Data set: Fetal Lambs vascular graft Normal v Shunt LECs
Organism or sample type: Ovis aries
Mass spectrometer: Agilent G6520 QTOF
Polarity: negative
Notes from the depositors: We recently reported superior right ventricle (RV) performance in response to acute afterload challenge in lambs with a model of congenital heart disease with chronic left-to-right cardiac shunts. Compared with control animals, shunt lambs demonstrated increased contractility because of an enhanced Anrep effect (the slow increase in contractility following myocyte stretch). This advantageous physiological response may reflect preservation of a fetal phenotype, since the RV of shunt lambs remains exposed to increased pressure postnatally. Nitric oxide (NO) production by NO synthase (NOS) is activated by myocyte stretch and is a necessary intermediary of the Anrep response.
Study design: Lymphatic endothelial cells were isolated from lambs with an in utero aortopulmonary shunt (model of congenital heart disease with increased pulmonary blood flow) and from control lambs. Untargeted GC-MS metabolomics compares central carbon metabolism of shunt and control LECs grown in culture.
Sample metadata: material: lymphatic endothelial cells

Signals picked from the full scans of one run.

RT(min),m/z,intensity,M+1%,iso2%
17.64,176.936,2.3e4,-,-
17.64,466.810,9.7e3,-,-
17.64,334.863,5.2e3,-,-
17.76,611.143,6.9e3,32,17
17.78,165.019,2.5e4,10,-
17.79,121.029,3.9e4,9,-
18.01,220.892,7.2e3,-,-
18.14,111.008,6.8e3,-,-
18.14,116.025,5.3e3,-,-
18.16,191.019,7.3e4,7,3
18.16,197.039,2.9e4,-,-
18.41,138.941,5.0e3,-,-
18.59,204.913,8.5e3,-,-
19.13,426.020,2.8e4,15,4
19.13,441.039,7.8e3,-,-
19.13,448.003,5.1e3,20,-
20.78,527.967,9.9e3,16,8
20.81,505.987,2.5e4,15,-
21.11,188.939,5.4e3,-,-
21.73,175.043,6.9e3,-,-
22.76,207.009,5.8e3,-,-
23.03,240.969,5.1e3,-,-
23.04,249.018,5.7e3,-,-
23.08,221.024,1.2e4,-,-
23.11,281.248,5.4e3,-,-
23.19,982.995,1.7e4,-,-
23.19,154.947,1.5e4,-,-
23.26,980.017,7.3e5,21,4
23.26,805.985,4.7e4,-,-
23.26,119.036,2.8e4,8,-
23.26,705.990,1.2e4,-,-
23.26,880.021,1.1e4,21,-
23.26,263.035,6.5e3,-,-
23.56,263.035,5.1e3,-,-
23.59,165.018,7.4e3,-,-
23.79,263.034,5.2e3,-,-
24.89,249.019,5.3e3,-,-
25.49,263.035,5.9e3,-,-
26.21,232.924,8.8e3,-,-
26.62,154.947,2.5e4,-,-
